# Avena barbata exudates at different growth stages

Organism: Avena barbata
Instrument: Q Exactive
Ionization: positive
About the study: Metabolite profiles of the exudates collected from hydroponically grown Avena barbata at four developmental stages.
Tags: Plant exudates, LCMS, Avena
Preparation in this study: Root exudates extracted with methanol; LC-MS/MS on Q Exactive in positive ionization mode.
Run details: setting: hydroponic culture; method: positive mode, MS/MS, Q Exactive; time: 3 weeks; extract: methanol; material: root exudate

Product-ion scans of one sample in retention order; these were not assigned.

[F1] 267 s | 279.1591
strong: 57.071	86.097	149.024 | weak: 150.027	166.087	202.182

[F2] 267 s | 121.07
strong: 61.041

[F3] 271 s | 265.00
strong: 72.082	223.978	241.988	256.004 | weak: 120.082	136.062	166.087

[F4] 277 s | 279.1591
strong: 57.071	86.097	149.024 | weak: 150.027	202.181	205.087

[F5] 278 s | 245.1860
strong: 86.097	245.187 | weak: 87.101	132.103

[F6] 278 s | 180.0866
strong: 60.046	69.035	80.027	88.040	102.056	120.066	162.077	180.087 | weak: 133.033	163.043

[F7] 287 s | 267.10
strong: 136.062	267.099 | weak: 72.082	250.989

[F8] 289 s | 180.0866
strong: 60.046	102.056	120.066	162.077	180.087 | weak: 84.045	88.040	103.040	126.056	148.061

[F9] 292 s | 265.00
strong: 72.082	166.087	223.978	241.988	256.004 | weak: 120.081

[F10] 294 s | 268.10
strong: 136.062	250.988

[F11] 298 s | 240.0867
strong: 89.061	165.055	222.077	240.088 | weak: 103.040	119.050	133.087	204.066	205.108	223.120

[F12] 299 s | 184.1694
strong: 102.092	128.108	184.170 | weak: 72.045	103.095

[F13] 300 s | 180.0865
strong: 60.046	102.056	120.066	162.077	180.087 | weak: 84.045	88.040	103.040	126.056	148.061

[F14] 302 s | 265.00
strong: 72.082	166.087	223.978	241.988	256.004 | weak: 120.082

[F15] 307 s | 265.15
strong: 72.082	166.087	223.978	241.988	256.004 | weak: 120.081

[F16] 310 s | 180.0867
strong: 60.046	102.056	120.066	162.077	180.087 | weak: 84.045	88.040	103.040	126.056	148.061

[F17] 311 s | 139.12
strong: 83.061	139.123 | weak: 57.071	70.041	96.069	98.976	113.047	116.987	121.040	134.997

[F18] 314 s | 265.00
strong: 72.082	166.087	223.978	241.988	256.004 | weak: 100.077	120.082	148.049

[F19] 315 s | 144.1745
strong: 57.071	71.087	121.967	144.175 | weak: 62.930	103.956

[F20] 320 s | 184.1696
strong: 102.092	128.108	184.170 | weak: 72.045	85.066	104.108	129.111

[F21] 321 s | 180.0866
strong: 60.046	88.040	102.056	120.066	162.077	180.087 | weak: 84.045	103.040	126.056	148.061

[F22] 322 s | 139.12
strong: 83.061	139.124 | weak: 70.041	113.047	121.040	134.997

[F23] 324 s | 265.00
strong: 72.082	223.978	241.988	256.004

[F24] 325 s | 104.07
strong: 74.061	104.071 | weak: 56.051	58.066

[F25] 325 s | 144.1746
strong: 57.071	71.087	121.967	144.175 | weak: 62.930	103.956

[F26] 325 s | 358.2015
strong: 191.107	358.202 | weak: 135.081	161.097	192.110	200.140	240.233	330.920

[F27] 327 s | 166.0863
strong: 166.087 | weak: 102.056	120.081	121.089	148.076	149.024

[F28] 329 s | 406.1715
strong: 73.029	85.029	97.029	115.040	127.040	133.050	145.050	150.077	295.103	406.172

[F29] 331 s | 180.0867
strong: 60.046	88.040	102.056	120.066	162.077	180.087 | weak: 84.045	103.040	126.056	148.061

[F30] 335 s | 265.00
strong: 223.978	241.988	256.004 | weak: 72.082

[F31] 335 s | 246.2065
strong: 102.092	246.207 | weak: 62.061	73.029	83.086	86.097	106.087	211.134	228.197	229.144

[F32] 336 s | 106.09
strong: 58.066	89.084	106.087 | weak: 74.061	75.064	88.077

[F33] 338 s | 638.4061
strong: 134.061	152.071	638.407 | weak: 153.075

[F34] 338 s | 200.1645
strong: 74.097	83.050	102.092	200.165 | weak: 100.077	103.096	130.050	183.078

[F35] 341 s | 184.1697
strong: 102.092	128.108	184.170 | weak: 58.066	62.061	72.045	81.071	123.117	129.111

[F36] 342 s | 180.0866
strong: 60.046	88.040	102.056	120.066	162.077	180.087 | weak: 84.045	103.040	107.050	148.061

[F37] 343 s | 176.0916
strong: 65.007	87.045	90.056	98.061	116.071	126.056	149.024	158.082	176.092 | weak: 84.045

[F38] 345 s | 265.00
strong: 223.977	241.988	256.004

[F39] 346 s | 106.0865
strong: 58.066	89.084	106.087 | weak: 88.077

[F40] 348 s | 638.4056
strong: 134.060	152.071	638.407 | weak: 153.075

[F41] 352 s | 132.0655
strong: 60.046	73.029	132.066 | weak: 58.066	68.051	72.045	85.029	86.061	114.056

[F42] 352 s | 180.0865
strong: 60.046	88.040	102.056	107.050	120.066	162.077	180.087 | weak: 84.045	103.040	148.061

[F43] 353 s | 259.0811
strong: 69.035	97.029	127.040	198.186 | weak: 85.029	145.050	193.050	241.071

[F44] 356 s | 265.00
strong: 223.977	241.988	256.004 | weak: 185.174

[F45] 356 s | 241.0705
strong: 69.035	81.034	97.029	127.040	223.074	241.070 | weak: 73.029	85.029	99.045	109.029

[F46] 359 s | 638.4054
strong: 134.061	152.071	638.407 | weak: 153.074

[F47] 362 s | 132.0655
strong: 60.046	73.029	114.056	132.066 | weak: 57.035	68.051	72.045	85.029	86.061	96.045

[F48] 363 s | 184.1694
strong: 62.061	81.071	102.092	123.118	128.108	184.170 | weak: 72.045	84.082	95.087	124.120

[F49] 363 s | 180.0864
strong: 60.046	88.040	102.056	120.066	162.077	180.087 | weak: 84.045	103.040	107.050	148.061

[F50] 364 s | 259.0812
strong: 69.035	97.029	127.040 | weak: 81.034	85.029	99.045	109.029	145.050	193.050	241.071

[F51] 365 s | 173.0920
strong: 84.045	137.071	156.066	173.093 | weak: 57.035	85.029	96.045	114.056	138.056	155.081

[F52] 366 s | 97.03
strong: 69.035	97.029 | weak: 53.003	70.066	71.014

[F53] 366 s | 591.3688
strong: 187.149	203.144	205.159	223.170	227.144	423.327	441.338	451.322	469.333	591.370

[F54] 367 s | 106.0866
strong: 58.066	89.084	106.087 | weak: 88.077

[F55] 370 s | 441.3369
strong: 187.149	199.149	203.144	205.159	223.170	405.317	423.328	424.331	441.338 | weak: 175.149

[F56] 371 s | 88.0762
strong: 58.066	70.066	88.077 | weak: 72.045

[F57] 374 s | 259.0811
strong: 69.035	97.029	127.040 | weak: 85.029	98.033	115.040	130.160	145.050	193.050	241.072

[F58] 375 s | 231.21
strong: 170.155	214.181	231.208 | weak: 171.158

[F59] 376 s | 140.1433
strong: 58.066	85.077	112.088	140.144 | weak: 98.072

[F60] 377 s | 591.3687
strong: 105.034	187.149	205.159	223.170	227.144	423.328	441.338	451.323	469.333	591.370

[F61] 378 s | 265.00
strong: 223.978	241.988	256.004 | weak: 170.155

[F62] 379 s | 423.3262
strong: 203.144	205.159	405.317	423.328 | weak: 147.118	175.149	185.133	187.149	199.149	406.320

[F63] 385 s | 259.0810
strong: 69.035	97.029	126.067	127.040 | weak: 81.034	85.029	98.033	145.050	193.050	241.071

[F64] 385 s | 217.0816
strong: 72.082	139.051	153.066	157.061	181.061	199.072	217.083 | weak: 109.040	173.081	182.065

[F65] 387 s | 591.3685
strong: 187.149	203.144	205.159	223.170	227.144	423.327	441.338	451.322	469.333	591.370

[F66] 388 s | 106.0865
strong: 58.066	88.077	89.084	106.087

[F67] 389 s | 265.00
strong: 223.978	241.988	256.004

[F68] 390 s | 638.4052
strong: 134.061	152.071	638.407 | weak: 153.075	205.159	469.333

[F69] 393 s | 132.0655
strong: 60.046	73.029	114.056	132.066 | weak: 61.041	68.050	72.045	85.029	86.061	96.045

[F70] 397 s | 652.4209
strong: 134.061	152.071	202.181	205.159	451.322	469.333	634.413	652.423 | weak: 223.170	620.396

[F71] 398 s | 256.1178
strong: 60.046	90.056	256.119 | weak: 137.060	177.055

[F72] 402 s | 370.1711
strong: 85.066	159.102	177.113 | weak: 57.071	141.019	160.105	178.116	335.135

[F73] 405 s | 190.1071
strong: 87.045	132.066	154.087	190.108 | weak: 59.050	60.046	149.024	163.097	172.098

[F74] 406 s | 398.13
strong: 59.061	90.092	309.042 | weak: 72.082

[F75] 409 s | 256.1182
strong: 60.046	90.056	256.119 | weak: 137.060	177.055	238.108

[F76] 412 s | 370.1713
strong: 85.066	159.102	177.113 | weak: 57.071	141.019	160.105	178.116	335.135

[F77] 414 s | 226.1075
strong: 60.046	90.056	226.109 | weak: 107.050	135.081	190.098

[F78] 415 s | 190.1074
strong: 132.066	149.024	154.087	190.108 | weak: 60.045

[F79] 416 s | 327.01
strong: 98.985	174.993	251.001 | weak: 327.010

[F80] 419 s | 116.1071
strong: 60.046	70.066	74.061	81.071	88.077	98.097	116.108 | weak: 55.055	56.051	58.066

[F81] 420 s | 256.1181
strong: 60.046	90.056	256.119 | weak: 137.060	177.055	238.108

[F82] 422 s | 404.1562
strong: 91.055	193.087	211.097	369.119 | weak: 75.045	137.060	141.019	194.090	212.100

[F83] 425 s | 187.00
strong: 83.087	88.023	104.993 | weak: 105.049	142.069

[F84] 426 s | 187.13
strong: 83.087	88.022	104.993	187.127 | weak: 142.069	170.081

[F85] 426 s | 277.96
strong: 104.993	149.024	157.050 | weak: 57.071	107.968	203.092	215.140

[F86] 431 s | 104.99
strong: 58.066	60.082	88.077 | weak: 61.085	70.066

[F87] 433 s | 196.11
strong: 131.962	138.055	149.973	154.978	172.989 | weak: 89.061	113.951	155.982

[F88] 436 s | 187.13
strong: 88.022	104.993	187.127 | weak: 83.086	142.069

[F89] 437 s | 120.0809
strong: 103.055	120.081 | weak: 58.066	88.022	91.055	93.065	93.071	102.092

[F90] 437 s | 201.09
strong: 102.092	177.981	183.077	201.088 | weak: 62.061	118.968	159.970	184.081

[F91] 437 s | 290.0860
strong: 173.129	174.039	290.087 | weak: 175.043	201.124

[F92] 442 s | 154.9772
strong: 95.061	131.962	149.973 | weak: 69.962	154.978

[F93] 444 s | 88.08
strong: 70.066	72.082	88.077 | weak: 58.066	72.045

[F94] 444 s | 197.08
strong: 105.034	131.962	149.973	154.978	155.982	172.989	173.992	179.071 | weak: 123.045	138.055

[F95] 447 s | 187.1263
strong: 83.086	88.022	104.993	138.055	187.127 | weak: 142.069

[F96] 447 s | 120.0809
strong: 103.055	120.081 | weak: 58.066	65.040	91.055	92.050	93.071	102.092	104.058

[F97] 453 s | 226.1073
strong: 60.045	90.056	226.108 | weak: 107.050	147.044	190.087	208.097

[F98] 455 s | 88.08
strong: 70.066	72.082	88.077 | weak: 71.070	72.045

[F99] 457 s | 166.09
strong: 119.020	120.081	142.035	143.037	166.087 | weak: 121.085	121.976	131.050	144.033	160.046

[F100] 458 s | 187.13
strong: 83.086	88.022	104.993	187.127 | weak: 105.049	142.069	169.098

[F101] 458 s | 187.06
strong: 88.022	104.993	187.058 | weak: 83.086	138.056	142.069	169.098

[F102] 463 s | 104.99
strong: 58.066	60.082	70.066	88.077

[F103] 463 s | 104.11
strong: 58.066	60.082	104.108 | weak: 86.061

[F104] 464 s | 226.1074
strong: 60.046	90.056	226.108 | weak: 107.050	190.087	208.097

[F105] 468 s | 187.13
strong: 88.022	104.993	187.127 | weak: 83.086	142.069

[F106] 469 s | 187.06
strong: 88.022	104.993	187.058 | weak: 83.087	142.069

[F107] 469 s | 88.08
strong: 70.066	72.082	88.077 | weak: 71.069	72.045

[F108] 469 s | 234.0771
strong: 112.074	144.994	217.108	234.078 | weak: 88.022	173.082

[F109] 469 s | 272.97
strong: 132.103	143.082	272.971 | weak: 86.098	115.087

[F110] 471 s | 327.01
strong: 98.985	174.993	251.001 | weak: 85.029	327.011

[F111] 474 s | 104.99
strong: 58.066 | weak: 59.070

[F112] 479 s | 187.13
strong: 88.022	104.993	187.127 | weak: 83.087	142.069

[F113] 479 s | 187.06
strong: 88.022	104.993	187.058 | weak: 83.086	142.069

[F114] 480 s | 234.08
strong: 112.074	144.994	217.108	234.078 | weak: 173.081

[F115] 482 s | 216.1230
strong: 81.071	98.097	173.082	216.124 | weak: 72.082	74.097	111.045	155.070	157.026	160.061

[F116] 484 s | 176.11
strong: 118.087	129.105	149.024

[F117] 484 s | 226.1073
strong: 60.046	90.056	226.108 | weak: 107.050	190.087	208.098

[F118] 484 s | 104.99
strong: 58.066	60.082	88.077 | weak: 59.070	70.066	86.061
